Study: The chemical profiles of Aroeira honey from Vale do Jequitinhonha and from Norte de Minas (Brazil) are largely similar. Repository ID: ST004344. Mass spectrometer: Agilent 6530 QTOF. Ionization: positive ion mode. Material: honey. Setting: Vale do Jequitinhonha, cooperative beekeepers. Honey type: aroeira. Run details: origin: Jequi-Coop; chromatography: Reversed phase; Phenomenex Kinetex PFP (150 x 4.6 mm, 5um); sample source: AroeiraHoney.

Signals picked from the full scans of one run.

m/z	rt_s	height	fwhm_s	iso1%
130.123	202	2.5e3	3	-
342.153	202	2.2e3	3	-
144.066	202	2.0e3	3	-
276.093	202	2.0e3	4	-
117.058	202	1.9e3	3	-
174.970	202	1.8e3	8	-
344.133	202	1.7e3	4	-
275.129	202	1.5e3	5	-
149.084	202	1.4e3	4	-
346.111	202	1.4e3	4	-
318.153	202	1.4e3	4	-
126.057	202	1.4e3	4	-
377.107	202	1.4e3	4	-
258.132	202	1.3e3	7	-
288.142	202	1.3e3	5	-
332.138	202	1.2e3	3	-
392.194	202	1.1e3	2	-
114.056	203	4.7e3	3	-
107.049	203	4.5e3	2	-
399.141	203	4.0e3	2	-
109.065	203	3.4e3	3	-
476.138	203	3.2e3	3	35
119.050	203	3.0e3	3	-
378.177	203	2.7e3	3	-
134.061	203	2.7e3	4	-
290.160	203	2.6e3	4	-
405.132	203	2.3e3	3	-
361.110	203	2.2e3	6	-
312.133	203	2.2e3	5	-
510.116	203	2.1e3	3	-
374.146	203	1.9e3	2	-
509.147	203	1.9e3	3	-
164.071	203	1.8e3	3	-
282.121	203	1.8e3	3	-
346.023	203	1.8e3	2	-
196.098	203	1.7e3	3	-
390.138	203	1.6e3	4	-
423.149	203	1.5e3	3	-
358.149	203	1.5e3	4	-
421.133	203	1.5e3	2	-
167.997	203	1.4e3	2	-
234.990	203	1.4e3	22	-
479.137	203	1.4e3	4	-
465.122	203	1.3e3	4	-
296.076	203	4.6e3	4	-
231.084	203	4.0e3	5	-
330.155	203	2.0e3	3	-
303.105	203	1.8e3	3	-
158.154	203	1.5e3	4	-
340.135	203	1.2e3	5	-
124.074	203	1.2e3	4	-
122.966	204	1.5e3	6	-
141.959	204	1.2e3	5	-
142.947	204	1.1e3	10	-
152.071	204	3.1e3	4	-
102.128	204	1.7e3	9	-
247.079	204	1.3e3	4	-
345.061	205	3.2e3	4	-
174.992	205	1.4e3	9	-
279.163	205	1.1e3	5	-
114.969	205	1.1e3	14	-
142.907	206	1.2e3	33	-
176.081	206	1.1e3	6	-
275.109	206	1.6e3	5	-
241.031	206	1.1e3	9	-
137.964	206	1.0e3	26	-
109.944	207	2.5e3	3	-
122.966	207	1.9e3	3	-
254.994	207	1.6e3	11	-
125.928	207	1.5e3	19	-
122.097	207	2.5e3	3	-
136.062	207	1.4e3	15	-
207.031	207	1.4e3	4	-
219.019	207	1.4e3	19	-
104.009	207	1.3e3	13	-
173.139	207	1.2e3	5	-
116.071	208	3.8e3	6	-
140.957	208	2.0e3	4	-
219.048	208	1.9e3	41	-
149.061	208	1.6e3	5	-
273.184	208	1.2e3	9	-
109.101	208	1.1e3	8	-
392.288	208	1.2e3	19	-
125.023	209	1.2e3	8	-
140.958	209	1.9e3	25	-
129.056	209	1.2e3	8	-
127.073	210	1.3e3	13	-
394.303	211	1.0e3	13	-
216.124	212	1.7e3	16	-
140.107	212	1.1e3	7	-
204.057	213	1.9e3	13	-
316.998	213	1.6e3	7	-
166.960	213	1.3e3	15	-
122.971	213	1.3e3	4	-
250.085	213	1.2e3	12	-
414.270	213	2.9e3	66	23
130.993	213	1.1e3	17	-
312.145	214	1.3e3	10	-
186.967	214	1.1e3	4	-
236.149	214	1.9e3	11	-
110.071	214	1.8e3	7	-
167.035	214	1.5e3	6	-
152.981	214	1.3e3	8	-
257.248	214	1.1e3	10	-
151.095	215	1.6e3	9	-
252.956	215	1.0e3	4	-
166.961	215	1.4e3	6	-
110.067	215	1.1e3	5	-
316.996	216	1.7e3	30	-
122.966	216	2.2e3	10	-
122.097	217	3.5e3	3	13
149.058	217	1.8e3	4	-
109.944	217	1.5e3	11	-
234.149	217	1.4e3	13	-
255.269	217	1.2e3	8	-
254.995	217	1.3e3	11	-
152.903	218	1.6e3	34	-
122.055	218	1.3e3	9	-
366.107	218	1.1e3	7	-
114.058	218	1.1e3	8	-
167.032	219	1.6e3	5	-
245.072	219	1.1e3	6	-
151.092	219	1.3e3	3	-
109.066	219	1.3e3	2	-
107.049	219	1.1e3	10	-
116.977	220	4.8e3	136	-
274.093	220	1.9e3	10	-
144.981	220	1.5e3	12	-
315.090	220	1.3e3	11	-
270.970	220	1.1e3	7	-
114.063	221	1.1e3	11	-
158.997	221	1.6e3	29	-
169.008	221	1.1e3	6	-
145.049	222	1.2e3	8	-
180.976	222	1.1e3	3	-
149.060	222	1.8e3	10	-
126.948	223	1.4e3	8	-
216.124	224	1.3e3	4	-
270.965	224	1.1e3	12	-
275.107	225	1.6e3	4	-
146.082	225	1.2e3	11	-
141.959	225	1.2e3	20	-
180.975	225	1.1e3	5	-
157.008	225	1.9e3	26	-
166.959	225	1.5e3	13	-
329.085	226	4.1e3	14	26
116.931	226	1.5e3	7	-
185.042	226	1.3e3	7	-
241.945	227	2.3e3	23	-
100.957	227	1.6e3	23	-
265.024	228	2.4e3	26	-
276.146	228	1.3e3	6	-
226.073	228	1.2e3	6	-
134.062	228	1.2e3	7	-
407.116	229	1.3e3	9	-
142.906	229	1.4e3	5	-
109.944	230	2.2e3	3	-
107.070	230	1.3e3	6	-
122.097	230	3.5e3	3	-
381.145	231	3.8e3	191	-
121.030	231	3.2e3	14	-
339.128	231	2.6e3	13	-
579.293	231	1.4e3	3	-
126.968	231	1.3e3	8	-
273.182	231	1.1e3	8	-
255.269	231	1.2e3	6	-
152.071	232	2.4e3	9	-
276.114	233	1.7e3	9	-
204.059	233	1.3e3	18	-
155.973	233	1.1e3	4	-
179.071	233	1.5e3	14	-
150.980	233	1.3e3	6	-
167.998	234	2.3e3	6	-
140.002	234	1.4e3	6	-
121.993	234	1.3e3	5	-
234.149	234	1.1e3	33	-
113.035	235	4.2e3	7	-
382.145	235	1.2e3	5	-
303.070	235	2.9e3	19	-
391.284	235	2.8e3	6	40
419.317	235	1.1e3	42	-
116.931	236	1.3e3	15	-
174.992	236	1.7e3	42	-
128.951	237	3.3e3	124	-
149.060	237	1.6e3	3	-
100.957	237	1.3e3	8	-
110.035	237	1.2e3	11	-
129.055	237	1.2e3	25	-
441.299	239	1.4e3	47	45
109.945	239	1.7e3	5	-
122.096	240	2.2e3	4	-
303.147	240	1.1e3	10	-
152.982	242	1.6e3	14	-
140.986	242	1.5e3	12	-
125.024	242	1.2e3	4	-
270.967	242	1.2e3	11	-
145.049	242	1.2e3	5	-
441.803	242	1.1e3	20	41
114.948	243	1.5e3	13	-
141.004	243	1.2e3	19	-
371.317	244	1.3e3	7	-
407.119	244	1.3e3	13	-
244.942	245	1.9e3	32	-
216.124	245	1.4e3	31	-
441.296	245	1.3e3	23	-
382.144	245	1.0e3	6	-
122.054	245	1.2e3	25	-
204.055	246	1.4e3	10	-
100.933	247	1.9e3	35	-
339.130	247	1.3e3	5	-
254.995	247	1.1e3	30	-
250.086	247	1.0e3	14	-
316.993	248	1.2e3	3	-
113.035	248	3.9e3	6	-
138.964	248	2.8e3	74	-
271.265	249	1.1e3	9	-
325.270	249	1.2e3	10	-
182.080	250	1.7e3	6	-
353.305	250	1.5e3	27	-
109.943	250	2.2e3	2	-
110.071	250	1.7e3	43	-
104.009	250	1.4e3	3	-
271.207	250	1.3e3	4	-
419.315	250	1.2e3	5	-
245.080	250	1.1e3	4	-
107.070	250	1.1e3	2	-
122.097	251	2.8e3	3	-
329.174	251	2.5e3	6	-
273.184	251	1.4e3	8	-
279.160	251	2.1e3	38	-
315.156	251	2.0e3	5	-
276.145	251	1.7e3	12	-
124.039	251	1.1e3	4	-
142.992	251	1.1e3	5	-
273.095	252	2.5e3	21	-
297.241	252	2.3e3	6	-
164.108	252	1.2e3	7	-
215.140	252	1.8e3	14	-
109.102	252	1.4e3	13	-
337.045	252	1.3e3	9	-
113.964	253	2.5e3	44	-
156.981	253	3.3e3	8	-
365.109	254	1.5e3	6	-
100.958	254	1.4e3	18	-
126.949	254	1.2e3	27	-
204.058	254	1.1e3	7	-
208.098	254	1.1e3	2	-
161.061	254	2.2e3	65	-
943.991	254	1.1e3	20	-
141.960	254	1.1e3	9	-
313.178	254	1.0e3	9	-
339.131	255	1.1e3	4	-
240.943	255	2.8e3	116	-
229.155	255	2.3e3	13	-
133.928	255	1.7e3	28	-
180.975	257	1.2e3	27	-
119.036	257	1.2e3	13	-
219.048	258	1.5e3	12	-
122.055	258	1.2e3	3	-
316.996	259	1.3e3	12	-
100.955	259	1.2e3	5	-
193.930	260	1.1e3	12	-
392.289	260	1.1e3	14	-
341.265	260	1.1e3	8	-
120.954	261	2.6e3	58	-
109.944	262	2.6e3	3	-
122.097	262	2.5e3	3	-
121.030	262	3.2e3	14	-
297.239	262	1.8e3	8	-
109.102	262	1.6e3	4	-
164.107	262	1.3e3	6	-
125.928	263	1.8e3	3	-
142.907	263	1.1e3	7	-
271.265	263	1.1e3	3	-
105.034	264	1.2e3	12	-
371.313	265	1.1e3	9	-
419.317	265	1.2e3	9	-
131.930	266	4.3e3	170	-
126.055	266	1.3e3	11	-
229.157	267	1.8e3	2	-
407.119	267	1.4e3	4	-
116.930	268	1.1e3	7	-
132.102	269	2.7e3	13	-
230.142	269	1.4e3	5	-
153.041	269	2.2e3	11	-
140.957	269	2.0e3	55	-
142.906	269	1.3e3	3	-
441.805	270	1.3e3	18	-
108.913	270	1.1e3	12	-
275.110	272	1.1e3	6	-
110.035	272	1.5e3	6	-
149.058	272	1.5e3	4	-
170.999	272	1.4e3	7	-
419.310	273	1.2e3	6	-
127.073	275	1.2e3	25	-
115.039	275	1.2e3	20	-
230.143	275	1.8e3	5	-
114.949	275	1.4e3	13	-
126.968	277	1.1e3	28	-
119.035	278	1.3e3	9	-
175.919	278	1.2e3	15	-
122.054	279	1.1e3	20	-
152.981	279	1.4e3	29	-
295.158	279	1.1e3	7	-
234.148	280	1.4e3	21	-
124.040	280	1.1e3	12	-
193.931	280	1.0e3	5	-
134.893	281	1.7e3	75	-
303.148	281	1.1e3	5	-
151.029	281	1.1e3	4	-
121.030	281	2.8e3	9	-
122.097	281	2.5e3	3	-
315.157	281	2.1e3	5	-
441.295	281	1.1e3	12	-
109.944	282	1.4e3	5	-
273.185	283	1.3e3	15	-
223.065	283	1.1e3	3	-
104.008	283	1.2e3	9	-
219.046	283	1.2e3	7	-
166.959	284	1.8e3	18	-
110.010	284	1.8e3	2	-
240.945	284	1.7e3	5	-
122.966	284	1.6e3	3	-
138.092	284	1.1e3	9	-
275.112	286	1.2e3	10	-
280.119	287	2.4e3	20	-
295.159	287	2.2e3	11	23
174.991	287	1.4e3	9	-
147.063	287	2.7e3	7	-
298.129	287	1.5e3	12	-
112.956	288	1.6e3	29	-
248.150	288	2.5e3	20	-
265.022	288	1.6e3	7	-
278.150	288	1.1e3	10	-
198.931	289	1.1e3	16	-
128.049	289	1.1e3	8	-
162.113	289	1.1e3	7	-
109.944	289	1.7e3	5	-
122.057	289	1.1e3	12	-
237.088	290	3.1e3	7	-
222.113	290	1.4e3	9	-
174.994	290	1.8e3	4	-
145.051	290	1.1e3	11	-
382.148	291	1.2e3	5	-
128.071	291	4.3e3	11	-
204.059	291	1.5e3	2	-
126.966	291	1.2e3	3	-
142.123	292	3.3e3	10	-
339.127	292	1.5e3	21	-
216.123	293	1.8e3	10	-
122.097	293	2.6e3	3	-
149.058	293	1.6e3	4	-
207.032	294	1.2e3	25	-
366.116	294	2.2e3	22	-
132.102	295	4.4e3	8	-
308.114	295	2.9e3	19	-
119.086	295	1.2e3	7	-
392.289	295	1.1e3	36	-
300.144	296	2.2e3	26	-
339.130	296	1.4e3	5	-
134.895	296	1.4e3	4	-
148.077	296	1.3e3	6	-
122.064	296	1.2e3	6	-
120.907	297	1.1e3	8	-
100.956	297	1.7e3	5	-
152.904	298	2.1e3	22	-
311.113	298	1.3e3	8	-
137.060	298	4.0e3	10	-
107.049	298	3.2e3	8	11
108.081	298	1.2e3	11	-
316.997	298	1.1e3	18	-
118.065	299	2.8e3	8	-
103.055	299	2.5e3	5	-
220.029	299	2.2e3	7	-
365.106	299	2.0e3	11	-
316.137	299	1.8e3	5	-
318.006	299	1.2e3	3	-
216.979	299	1.2e3	3	-
204.062	299	1.4e3	5	-
226.045	299	1.4e3	9	-
134.942	299	1.2e3	7	-
120.053	300	2.7e3	9	-
122.024	300	1.4e3	7	-
109.065	300	2.3e3	11	-
140.955	300	1.7e3	8	-
125.023	300	1.1e3	4	-
122.966	301	1.5e3	5	-
119.084	301	1.2e3	5	-
105.037	301	1.2e3	7	-
579.292	301	2.2e3	3	-
125.927	301	1.2e3	4	-
122.096	302	2.7e3	4	-
109.943	302	1.6e3	3	-
105.033	302	1.3e3	13	-
161.062	302	2.9e3	9	-
174.123	302	1.4e3	13	-
273.095	303	3.9e3	13	17
314.092	303	1.2e3	4	-
265.024	303	1.7e3	17	-
111.044	303	1.1e3	7	-
